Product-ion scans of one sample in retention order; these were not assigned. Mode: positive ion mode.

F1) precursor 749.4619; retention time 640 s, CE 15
+++ (> 40 %): 749.460. + (≤ 10 %): 506.918	590.817	182.011	251.948	226.906	228.205	435.816	706.456	728.106.

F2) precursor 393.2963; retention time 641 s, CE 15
+++ (> 40 %): 106.949	223.922	393.297. ++ (10–40 %): 338.310	132.989	190.049	201.051	141.862	378.756	149.018.

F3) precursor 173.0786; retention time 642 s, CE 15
+++ (> 40 %): 118.062	143.073	118.073	157.087	136.099	144.077	146.095	150.110	158.068.

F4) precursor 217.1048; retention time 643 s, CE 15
+++ (> 40 %): 134.049	144.081	118.069	156.083	175.123	131.062	177.048	178.132	117.062	121.100.

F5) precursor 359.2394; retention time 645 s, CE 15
+++ (> 40 %): 359.239. ++ (10–40 %): 189.091	119.088. + (≤ 10 %): 125.081	313.066	309.239	316.873	330.148	126.975	247.043.

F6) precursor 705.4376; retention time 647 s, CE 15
+++ (> 40 %): 705.432. ++ (10–40 %): 364.927	207.002	233.287	482.085	390.995	639.910. + (≤ 10 %): 375.342	396.184	174.940.

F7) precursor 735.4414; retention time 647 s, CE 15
+++ (> 40 %): 735.433	378.898	565.500. ++ (10–40 %): 735.450	701.816	260.898	242.853	259.920	226.950	353.317.

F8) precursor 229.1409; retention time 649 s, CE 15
+++ (> 40 %): 229.141	174.101	174.129	196.186	209.159	109.076	189.117	184.006. ++ (10–40 %): 132.081	180.201.

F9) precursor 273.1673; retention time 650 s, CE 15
+++ (> 40 %): 273.168. ++ (10–40 %): 262.027	109.075	176.109	244.147. + (≤ 10 %): 124.086	157.090	180.082	196.089	144.093.

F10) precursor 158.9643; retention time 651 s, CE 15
+++ (> 40 %): 108.053	128.059	145.076	107.074	133.076	142.066	156.083	122.069	114.090.

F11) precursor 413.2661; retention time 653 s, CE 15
+++ (> 40 %): 297.280	188.996	211.994	346.249	381.327	289.051. ++ (10–40 %): 246.014	368.084	371.169	302.126.

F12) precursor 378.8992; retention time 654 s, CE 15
+++ (> 40 %): 225.010	254.064	195.003	323.219	332.798	314.132	157.100. ++ (10–40 %): 177.011	177.994	184.887.

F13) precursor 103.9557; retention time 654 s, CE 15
+++ (> 40 %): 104.280.

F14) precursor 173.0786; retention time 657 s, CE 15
+++ (> 40 %): 151.016	134.993	158.861	157.032	132.083	160.098	110.956	144.080. ++ (10–40 %): 110.140	146.095.

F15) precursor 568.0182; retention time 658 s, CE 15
+++ (> 40 %): 158.965	184.893	314.688	211.991	429.524	420.342	360.656. ++ (10–40 %): 477.285	253.944	498.245.

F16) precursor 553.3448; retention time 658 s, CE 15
+++ (> 40 %): 371.894	389.744	216.839	284.823	285.701	448.835	536.482	352.928	534.494	436.913.

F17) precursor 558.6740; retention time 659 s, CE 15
+++ (> 40 %): 538.673	307.039	553.355	314.106. ++ (10–40 %): 435.171	122.925	227.966	237.047	491.067	402.916.

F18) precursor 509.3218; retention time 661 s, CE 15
+++ (> 40 %): 427.342	365.301	407.744	501.715	509.321	235.935	446.335	463.972	495.771	327.253.

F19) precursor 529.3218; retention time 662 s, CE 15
+++ (> 40 %): 122.924	295.150	106.953	373.177	260.046	238.888. ++ (10–40 %): 238.014	174.015	168.982	206.996.

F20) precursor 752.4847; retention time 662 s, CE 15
+++ (> 40 %): 752.492	717.953	296.335	478.688	693.981	479.177	686.442	337.102	650.247	141.916.

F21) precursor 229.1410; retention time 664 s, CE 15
+++ (> 40 %): 229.140	170.067	131.061	130.033	174.129	103.867	117.060	153.835	175.068	212.242.

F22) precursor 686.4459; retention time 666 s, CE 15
+++ (> 40 %): 686.445. ++ (10–40 %): 209.034	495.401	635.197	663.413	440.930	399.136	376.096	592.492	284.847.

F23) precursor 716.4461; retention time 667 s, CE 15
+++ (> 40 %): 242.926	690.049	158.960	650.179	114.894	327.655. ++ (10–40 %): 530.960	158.966	506.209	111.043.

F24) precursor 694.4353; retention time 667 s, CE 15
+++ (> 40 %): 648.720	180.968. ++ (10–40 %): 628.887	296.993	288.901	260.941	218.018	481.263	491.908	135.004.

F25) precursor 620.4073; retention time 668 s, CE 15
+++ (> 40 %): 620.406. + (≤ 10 %): 610.863	330.859	361.801	155.068	470.513	295.839	496.205	417.147	250.105.

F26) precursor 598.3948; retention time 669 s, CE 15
+++ (> 40 %): 598.394. + (≤ 10 %): 225.187	581.600	370.688	471.188	509.172	482.992	188.810	351.147	515.179.

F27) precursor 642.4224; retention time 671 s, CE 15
+++ (> 40 %): 598.898	311.297	576.371	552.197	235.015	294.932. ++ (10–40 %): 290.133	576.319	642.423	438.158.

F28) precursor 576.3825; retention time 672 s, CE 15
+++ (> 40 %): 576.383. + (≤ 10 %): 405.214	441.242	151.016	531.179	436.503	449.806	512.196	553.012	519.266.

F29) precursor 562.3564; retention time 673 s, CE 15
+++ (> 40 %): 562.351	562.364	228.208	398.242. ++ (10–40 %): 200.951	472.959	123.117	361.192	477.200	122.925.

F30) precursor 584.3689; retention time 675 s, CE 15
+++ (> 40 %): 227.198	383.119	510.349	174.940	268.916	243.927	255.233	107.969	444.773	199.133.

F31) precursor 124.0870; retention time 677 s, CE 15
+++ (> 40 %): 107.059	124.088	101.866. ++ (10–40 %): 117.911	113.046	114.039	115.134	101.889	100.056	113.074.

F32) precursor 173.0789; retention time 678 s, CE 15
+++ (> 40 %): 144.082	143.081. ++ (10–40 %): 104.060	134.087	132.057	145.091	132.109	131.059	148.077	159.106.

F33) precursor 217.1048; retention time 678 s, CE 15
+++ (> 40 %): 217.103	119.057	177.048	162.126	163.086	140.115	201.097	128.059	158.149. ++ (10–40 %): 200.045.

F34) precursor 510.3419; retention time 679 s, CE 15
+++ (> 40 %): 385.181	364.083	494.457	445.074	446.837	500.212	215.941	476.345	159.112	344.128.

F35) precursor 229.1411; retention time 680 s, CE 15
+++ (> 40 %): 229.141. ++ (10–40 %): 214.066	107.856	103.066	179.857	134.096	175.136	189.116	184.086	206.165.

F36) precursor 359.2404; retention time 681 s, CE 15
+++ (> 40 %): 359.239. + (≤ 10 %): 309.001	330.307	156.045	317.177	238.281	329.806	326.982	310.056	315.141.

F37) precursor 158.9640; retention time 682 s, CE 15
+++ (> 40 %): 115.052	124.181	143.075	128.413	123.187.

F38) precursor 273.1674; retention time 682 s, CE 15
+++ (> 40 %): 273.168. ++ (10–40 %): 214.115	176.057	211.092	206.099	215.052	227.128	184.116	180.084	242.094.

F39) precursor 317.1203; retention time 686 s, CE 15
+++ (> 40 %): 317.124	120.982	180.113	234.102	238.122	236.096	173.830	155.072	270.911	120.047.

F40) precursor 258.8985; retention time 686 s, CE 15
+++ (> 40 %): 165.178	130.065	182.069	217.173	134.099	159.093	231.072	118.080	158.099	230.070.

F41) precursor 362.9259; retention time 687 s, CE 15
+++ (> 40 %): 348.322	325.180	274.171	227.971. ++ (10–40 %): 331.061	286.178	321.259	304.228.

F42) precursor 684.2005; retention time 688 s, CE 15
+++ (> 40 %): 341.017	429.086. ++ (10–40 %): 267.000	221.086	221.081	355.069	342.023	342.012	343.014	281.048.

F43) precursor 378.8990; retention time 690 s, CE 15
+++ (> 40 %): 184.888	173.083	142.080	236.095	248.036	366.244	108.949	325.196. ++ (10–40 %): 208.989.

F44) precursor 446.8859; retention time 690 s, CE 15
+++ (> 40 %): 439.263	365.829	103.959	243.019	315.156	106.952	407.327	260.231	369.293	439.006.

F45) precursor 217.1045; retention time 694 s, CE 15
+++ (> 40 %): 189.099	150.062	160.087	186.116	190.124	125.083	160.109	217.104	121.028	160.114.

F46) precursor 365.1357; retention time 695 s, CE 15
+++ (> 40 %): 135.100	222.072	177.102	202.065	145.101	224.142. ++ (10–40 %): 163.076	326.969	212.092	222.131.

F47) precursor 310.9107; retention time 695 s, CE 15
+++ (> 40 %): 225.015	239.165	293.137	240.151	195.075	239.145	213.053	135.092	224.129	284.148.

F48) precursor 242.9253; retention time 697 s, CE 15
+++ (> 40 %): 217.146	144.082	121.090	225.144	171.090	184.074. ++ (10–40 %): 185.107	226.158	124.088	148.085.

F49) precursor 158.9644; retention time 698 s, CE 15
+++ (> 40 %): 143.069	155.072	105.047	116.051	130.864.

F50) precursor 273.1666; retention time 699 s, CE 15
+++ (> 40 %): 273.164	146.057	191.111	125.083	106.066	180.080	235.255	161.120	273.171. ++ (10–40 %): 254.170.

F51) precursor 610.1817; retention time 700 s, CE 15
+++ (> 40 %): 355.069	266.998	281.049	221.084. ++ (10–40 %): 356.068	357.067	400.983	147.066	268.996	222.083.

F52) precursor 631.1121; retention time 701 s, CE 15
+++ (> 40 %): 631.110. + (≤ 10 %): 478.845	534.891	581.672	307.096	500.120	387.100	466.357	225.101	377.788.

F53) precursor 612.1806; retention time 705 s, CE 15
+++ (> 40 %): 221.084	355.067	281.049	147.066	357.068	283.049	401.984	222.084	269.001	356.072.

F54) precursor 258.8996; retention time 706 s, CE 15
+++ (> 40 %): 176.146	105.069	167.073	174.096	132.100	181.077	218.123	183.786	163.084. ++ (10–40 %): 131.074.

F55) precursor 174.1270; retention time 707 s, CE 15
+++ (> 40 %): 149.088	132.077	168.183	136.026	145.089	145.076. ++ (10–40 %): 127.056	118.065	158.069	158.098.

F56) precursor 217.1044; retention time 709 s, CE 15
+++ (> 40 %): 145.075	149.098	164.177	121.090	188.087	128.061	105.058	135.054	177.047. ++ (10–40 %): 175.120.

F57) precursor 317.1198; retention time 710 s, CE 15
+++ (> 40 %): 192.137	207.104	173.095	247.028	215.131	192.148	176.041	147.091	216.176	287.971.

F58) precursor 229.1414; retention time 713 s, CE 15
+++ (> 40 %): 229.141	102.034	145.172	147.108	151.036	148.085	141.889. ++ (10–40 %): 135.144	155.177	215.242.

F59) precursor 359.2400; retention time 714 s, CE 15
+++ (> 40 %): 359.242. ++ (10–40 %): 133.026	335.242	333.390	154.969	199.102	349.749	332.961	270.249	327.955.

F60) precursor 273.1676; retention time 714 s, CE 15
+++ (> 40 %): 273.166. ++ (10–40 %): 212.106	150.102	218.153	177.113	189.110	117.070. + (≤ 10 %): 140.079	180.081	172.056.

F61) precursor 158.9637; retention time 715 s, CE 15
+++ (> 40 %): 146.072	117.061	121.076	146.066	143.074	132.077	157.089	115.056.

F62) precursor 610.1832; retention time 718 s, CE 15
+++ (> 40 %): 266.999	355.071	221.087. ++ (10–40 %): 281.048	356.068	355.078	526.666	266.751	454.272	489.058.

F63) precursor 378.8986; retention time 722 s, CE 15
+++ (> 40 %): 238.140	259.131	243.849	175.097	179.129	200.931	222.111	121.086	238.145.

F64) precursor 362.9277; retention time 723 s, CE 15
+++ (> 40 %): 324.988	287.166	270.307	107.056. ++ (10–40 %): 216.746	320.150	240.112	307.133	326.188	200.848.

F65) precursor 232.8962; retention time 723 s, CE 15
+++ (> 40 %): 132.081	162.088	104.048	189.117	131.066	159.096	177.114	144.080. ++ (10–40 %): 109.079	162.100.

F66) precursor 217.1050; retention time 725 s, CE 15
+++ (> 40 %): 179.005	135.090	145.078	132.089	156.054	134.094	132.970	136.087	158.072	176.122.

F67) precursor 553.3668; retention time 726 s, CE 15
+++ (> 40 %): 553.368	158.966	215.071. ++ (10–40 %): 481.144	420.908	510.345	515.259	216.926	226.951	234.868.

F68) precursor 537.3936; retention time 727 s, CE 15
+++ (> 40 %): 537.394. + (≤ 10 %): 152.997	261.084	200.863	359.681	457.329	302.821	182.893	473.279	433.181.

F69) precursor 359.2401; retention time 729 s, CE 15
+++ (> 40 %): 359.239. + (≤ 10 %): 328.958	187.012	348.141	268.302	182.964	241.180	258.171	101.879	306.296.

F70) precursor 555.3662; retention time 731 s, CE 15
+++ (> 40 %): 524.353	158.966	216.928	202.864	216.840. ++ (10–40 %): 218.837	441.375	218.922	354.795	358.892.

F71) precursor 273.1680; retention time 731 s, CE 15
+++ (> 40 %): 273.164	273.170	194.129. ++ (10–40 %): 160.077	202.019	214.090	180.081	217.098	213.117	244.173.

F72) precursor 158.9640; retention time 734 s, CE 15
+++ (> 40 %): 134.099	130.075	146.078	142.068	122.086	157.089. ++ (10–40 %): 142.065.

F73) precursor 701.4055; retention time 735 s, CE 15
+++ (> 40 %): 701.411. + (≤ 10 %): 634.418	124.923	158.965	184.983	261.825	571.437	603.319	451.345	287.199.

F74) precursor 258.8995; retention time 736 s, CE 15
+++ (> 40 %): 120.080	181.225	186.071	100.922	237.163	207.082	132.082	143.180	131.062	206.116.

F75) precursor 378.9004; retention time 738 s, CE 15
+++ (> 40 %): 334.198	321.814	177.088	359.032	185.099	210.135	320.138	280.096	121.042	185.106.

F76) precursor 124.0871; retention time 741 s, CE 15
+++ (> 40 %): 124.088. ++ (10–40 %): 109.124	100.009	108.081	105.108.

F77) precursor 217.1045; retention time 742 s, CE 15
+++ (> 40 %): 130.033	130.065	144.079	162.100	159.094	116.062	217.104	120.080	142.054	133.076.

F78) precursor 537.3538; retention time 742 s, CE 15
+++ (> 40 %): 469.397	380.228	326.963	112.895	353.156	277.854	498.277	281.053	301.154	439.237.

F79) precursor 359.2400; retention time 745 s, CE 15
+++ (> 40 %): 359.237. ++ (10–40 %): 313.202. + (≤ 10 %): 333.675	317.150	326.185	224.024	326.963	321.863	332.199	275.085.

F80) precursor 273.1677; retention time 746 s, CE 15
+++ (> 40 %): 273.166	221.087. ++ (10–40 %): 191.156	100.077	181.089	165.103	120.080	165.120	123.095	247.115.

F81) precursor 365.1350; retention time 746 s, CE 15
+++ (> 40 %): 365.135. ++ (10–40 %): 297.083	240.112	144.947	242.134	189.068	196.120.

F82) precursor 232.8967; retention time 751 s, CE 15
+++ (> 40 %): 121.090	188.146	148.100	134.095	218.155	151.104	188.102	203.768	177.073	137.073.

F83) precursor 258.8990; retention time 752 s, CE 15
+++ (> 40 %): 214.942	206.183	255.748	162.049	142.103	220.904	137.991	176.120	127.082	164.072.

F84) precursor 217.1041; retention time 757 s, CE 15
+++ (> 40 %): 128.066	146.096	109.092	148.095	120.081	176.091. ++ (10–40 %): 109.076	117.071	175.151	201.103.

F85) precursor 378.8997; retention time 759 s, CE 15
+++ (> 40 %): 186.917	309.064	349.173	184.113	208.980	295.191	246.106	124.086.

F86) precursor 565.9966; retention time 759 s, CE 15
+++ (> 40 %): 565.999	331.192	360.913	138.090	158.958	270.842	521.173	541.968	499.378	253.963.

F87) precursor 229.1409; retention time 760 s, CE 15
+++ (> 40 %): 189.114	224.990	126.046	217.114	124.858	119.893	164.918	174.134	110.957	141.045.

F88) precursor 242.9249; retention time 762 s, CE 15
+++ (> 40 %): 101.108	159.092	187.100	146.072	132.970	149.081	133.103	148.110	176.115	226.157.

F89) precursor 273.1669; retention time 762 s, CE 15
+++ (> 40 %): 273.170. ++ (10–40 %): 230.190	258.182	176.080	258.172	117.059	183.119	146.098	174.064	108.083.

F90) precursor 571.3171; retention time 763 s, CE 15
+++ (> 40 %): 106.950	547.960	493.097	488.077	232.895	538.752	164.920	176.039	439.013	522.356.

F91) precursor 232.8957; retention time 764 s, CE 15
+++ (> 40 %): 142.832	135.152	214.066	193.138	123.107	214.925	130.048	140.050	160.865	196.233.

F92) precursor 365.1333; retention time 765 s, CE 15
+++ (> 40 %): 275.284	159.114	170.942	365.130	211.120	221.092	305.864	263.952	326.970	312.719.

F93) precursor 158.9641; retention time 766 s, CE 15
+++ (> 40 %): 144.074	100.076	115.054	144.070.

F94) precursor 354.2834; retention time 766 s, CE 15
+++ (> 40 %): 129.051	172.123	137.094	252.271.

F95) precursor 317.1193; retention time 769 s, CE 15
+++ (> 40 %): 317.120. ++ (10–40 %): 314.933	143.004	263.273	258.189	212.192	218.102	233.954	139.944	156.989.

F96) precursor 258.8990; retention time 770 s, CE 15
+++ (> 40 %): 230.069	109.076	200.114	228.264	189.114	244.105	175.111	241.123	155.974	158.076.

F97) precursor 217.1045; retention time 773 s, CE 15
+++ (> 40 %): 202.095	191.084	175.034	136.086	160.100	151.107	132.057	130.065	160.114. ++ (10–40 %): 121.077.

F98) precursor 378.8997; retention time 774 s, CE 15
+++ (> 40 %): 252.129	241.164	190.146	233.257	174.130. ++ (10–40 %): 239.154	166.090	373.751	184.886.

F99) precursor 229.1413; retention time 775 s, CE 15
+++ (> 40 %): 203.825	229.144	224.158	173.831	180.959	214.132	185.116	206.217	159.089	176.939.

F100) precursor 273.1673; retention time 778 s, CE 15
+++ (> 40 %): 273.168. ++ (10–40 %): 180.087	192.089	177.103	259.121	187.102	244.168	146.086	157.964	247.216.

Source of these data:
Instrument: Waters SYNAPT G2-S
